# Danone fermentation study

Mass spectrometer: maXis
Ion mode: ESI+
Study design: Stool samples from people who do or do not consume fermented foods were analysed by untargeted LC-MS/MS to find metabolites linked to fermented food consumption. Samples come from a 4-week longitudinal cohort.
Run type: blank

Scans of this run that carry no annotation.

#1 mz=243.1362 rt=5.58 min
243.136; 1000 / 85.102; 257 / 221.013; 83 / 213.934; 76 / 202.190; 73 / 225.014; 71 / 237.100; 57 / 135.971; 55 / 86.103; 53 / 150.973; 53 / 153.976; 53 / 170.069; 50 / 192.889; 50 / 197.011; 50

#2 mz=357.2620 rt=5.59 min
357.261; 1000 / 346.864; 133 / 176.161; 117 / 244.904; 113 / 160.988; 91 / 355.289; 91 / 308.885; 81 / 255.981; 65 / 315.936; 65 / 202.041; 58 / 315.014; 58

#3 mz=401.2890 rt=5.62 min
401.292; 1000 / 163.078; 147 / 185.081; 107 / 223.863; 107 / 353.026; 98 / 130.022; 95 / 399.304; 92 / 139.003; 89 / 136.929; 86 / 228.085; 83 / 125.024; 80 / 399.078; 80 / 197.006; 73 / 385.224; 70

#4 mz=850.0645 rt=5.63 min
808.007; 1000 / 850.053; 152 / 809.005; 98 / 563.989; 91 / 675.974; 91 / 634.894; 89 / 583.986; 82 / 477.827; 80 / 805.968; 75 / 490.109; 73 / 807.914; 66 / 115.958; 61 / 268.945; 61 / 277.912; 61

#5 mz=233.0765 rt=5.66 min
233.078; 1000 / 154.932; 73 / 227.964; 73 / 133.084; 66 / 164.903; 60 / 191.934; 60 / 85.051; 56 / 105.037; 53 / 150.072; 53

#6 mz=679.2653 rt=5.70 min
365.135; 1000 / 337.104; 370 / 366.140; 317 / 338.107; 176 / 431.181; 49 / 243.098; 47 / 492.767; 46 / 552.972; 44 / 362.245; 41 / 630.730; 41 / 260.991; 40 / 368.133; 40 / 641.896; 40 / 366.071; 39

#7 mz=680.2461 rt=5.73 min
365.135; 1000 / 337.104; 443 / 366.138; 154 / 338.111; 139 / 540.383; 54 / 652.991; 50 / 368.202; 48 / 592.553; 48 / 166.053; 46 / 559.355; 42 / 597.954; 40 / 320.032; 38 / 480.858; 37 / 655.909; 37

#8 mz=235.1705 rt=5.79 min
235.171; 1000 / 211.942; 101 / 231.924; 95 / 180.995; 91 / 165.004; 88 / 101.059; 85 / 193.907; 85 / 193.931; 85 / 233.080; 69 / 130.065; 63 / 179.110; 60 / 194.225; 60 / 79.052; 57 / 135.123; 57

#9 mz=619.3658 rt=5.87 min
619.366; 1000 / 478.986; 96 / 600.214; 94 / 204.981; 88 / 574.370; 80 / 393.962; 75 / 528.357; 75 / 473.259; 70 / 323.864; 67 / 495.362; 67 / 558.022; 67 / 577.501; 67 / 203.139; 64 / 408.045; 64

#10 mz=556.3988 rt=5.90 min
242.285; 1000 / 243.285; 227 / 430.876; 117 / 142.946; 110 / 337.092; 110 / 207.067; 100 / 241.048; 91 / 466.773; 91 / 494.958; 91 / 389.373; 87 / 311.919; 84 / 533.752; 78 / 351.113; 71 / 455.142; 71

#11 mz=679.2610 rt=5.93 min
365.136; 1000 / 337.106; 711 / 366.141; 316 / 338.107; 129 / 607.013; 91 / 204.193; 71 / 342.150; 57 / 312.924; 50 / 423.056; 49 / 453.263; 49 / 513.140; 49 / 579.393; 49 / 584.534; 47 / 210.807; 45

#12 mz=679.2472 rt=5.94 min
365.138; 1000 / 337.102; 399 / 338.119; 116 / 366.149; 106 / 366.124; 84 / 367.142; 84 / 338.080; 54 / 211.224; 52 / 390.772; 39 / 136.929; 36 / 568.914; 36 / 483.652; 35 / 631.061; 35 / 139.020; 33

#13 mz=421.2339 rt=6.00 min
421.236; 1000 / 321.133; 196 / 221.043; 159 / 146.979; 126 / 174.991; 93 / 419.403; 93 / 397.835; 90 / 339.225; 86 / 105.034; 80 / 152.997; 80 / 195.121; 73 / 177.120; 70 / 152.052; 63 / 396.886; 60

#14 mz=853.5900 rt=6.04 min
807.998; 1000 / 853.598; 612 / 850.057; 412 / 809.015; 225 / 337.114; 156 / 246.919; 152 / 436.955; 152 / 431.947; 131 / 388.880; 125 / 571.037; 121 / 697.031; 111 / 784.259; 107 / 760.382; 104 / 677.797; 100

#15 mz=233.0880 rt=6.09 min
209.066; 1000 / 215.024; 721 / 210.134; 459 / 202.260; 410 / 167.948; 393 / 149.096; 361 / 190.967; 361 / 188.925; 344 / 210.942; 328 / 172.915; 295 / 226.900; 295 / 205.041; 262

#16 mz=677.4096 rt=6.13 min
365.136; 1000 / 337.103; 583 / 677.412; 490 / 366.150; 80 / 338.110; 54 / 631.415; 44 / 226.862; 36 / 380.794; 36 / 198.968; 31 / 376.846; 31 / 479.549; 31 / 262.901; 30 / 566.026; 29 / 87.041; 28

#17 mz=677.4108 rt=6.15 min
365.136; 1000 / 677.408; 700 / 337.105; 510 / 366.134; 132 / 675.472; 97 / 674.477; 93 / 435.777; 87 / 631.434; 76 / 353.197; 68 / 122.104; 66 / 481.272; 66 / 631.407; 64 / 258.963; 62 / 572.018; 62

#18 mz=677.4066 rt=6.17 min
337.102; 1000 / 365.134; 694 / 677.407; 598 / 338.105; 291 / 366.143; 246 / 631.394; 134 / 203.087; 71 / 337.051; 71 / 361.072; 71 / 140.044; 66 / 311.242; 61 / 367.140; 61 / 586.393; 61 / 324.876; 56

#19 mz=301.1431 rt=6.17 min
301.140; 1000 / 255.180; 161 / 258.923; 115 / 202.946; 97 / 259.288; 85 / 81.067; 76 / 125.136; 70 / 145.089; 70 / 298.931; 70 / 240.012; 67 / 299.156; 67 / 271.089; 64 / 169.156; 61 / 215.149; 61

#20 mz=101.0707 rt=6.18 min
101.071; 1000 / 98.986; 52

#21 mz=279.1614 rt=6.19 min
149.025; 1000 / 215.024; 174 / 139.115; 141 / 181.086; 105 / 151.026; 98 / 174.906; 98 / 179.005; 95 / 191.081; 79 / 161.006; 72 / 165.944; 66 / 176.915; 62 / 186.103; 59 / 219.054; 59 / 261.239; 56

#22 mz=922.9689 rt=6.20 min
789.988; 1000 / 677.975; 844 / 565.963; 276 / 790.992; 191 / 247.934; 182 / 319.930; 174 / 321.928; 130 / 433.943; 111 / 250.913; 109 / 453.949; 100 / 675.975; 93 / 678.959; 92 / 545.959; 85 / 657.974; 82

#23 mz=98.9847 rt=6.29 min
98.984; 1000 / 97.011; 109 / 80.974; 42

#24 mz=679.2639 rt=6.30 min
365.135; 1000 / 337.100; 406 / 366.145; 331 / 677.415; 118 / 299.158; 99 / 338.108; 85 / 339.115; 70 / 367.138; 66 / 388.855; 66 / 337.152; 60 / 482.792; 60 / 339.065; 58 / 588.105; 54 / 215.251; 52

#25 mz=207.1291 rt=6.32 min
165.113; 1000 / 148.087; 271 / 83.060; 240 / 166.098; 198 / 171.978; 193 / 149.086; 182 / 184.103; 156 / 124.089; 146 / 160.997; 120 / 124.070; 104 / 166.160; 99

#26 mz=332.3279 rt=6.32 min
149.061; 1000 / 150.065; 270 / 332.333; 239 / 268.894; 88 / 173.008; 81 / 178.997; 76 / 124.087; 67 / 244.916; 62 / 299.783; 62 / 324.850; 62 / 164.928; 50 / 208.973; 50 / 215.019; 50 / 240.269; 50

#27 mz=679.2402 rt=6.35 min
365.137; 1000 / 337.107; 468 / 366.134; 153 / 338.105; 137 / 337.068; 72 / 365.258; 67 / 347.025; 63 / 262.919; 57 / 551.164; 55 / 505.276; 51 / 670.510; 49 / 339.113; 47 / 357.936; 45 / 186.916; 43

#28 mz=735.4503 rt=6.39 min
735.445; 1000 / 337.095; 129 / 689.436; 82 / 631.406; 76 / 703.461; 74 / 339.277; 65 / 487.868; 61 / 627.512; 59 / 690.446; 59 / 410.800; 57 / 242.991; 55 / 646.920; 55 / 663.690; 55 / 594.058; 53

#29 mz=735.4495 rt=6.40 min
735.443; 1000 / 690.452; 182 / 732.500; 148 / 337.101; 132 / 184.075; 120 / 425.221; 110 / 732.622; 110 / 407.049; 104 / 631.409; 101 / 710.655; 91 / 203.129; 88 / 438.285; 88 / 696.934; 79 / 88.048; 76

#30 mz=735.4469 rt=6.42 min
735.453; 1000 / 425.209; 111 / 689.464; 98 / 541.458; 82 / 563.152; 80 / 128.928; 77 / 165.052; 77 / 304.268; 77 / 382.815; 77 / 391.085; 72 / 546.934; 72 / 147.094; 67 / 537.016; 67 / 643.453; 64
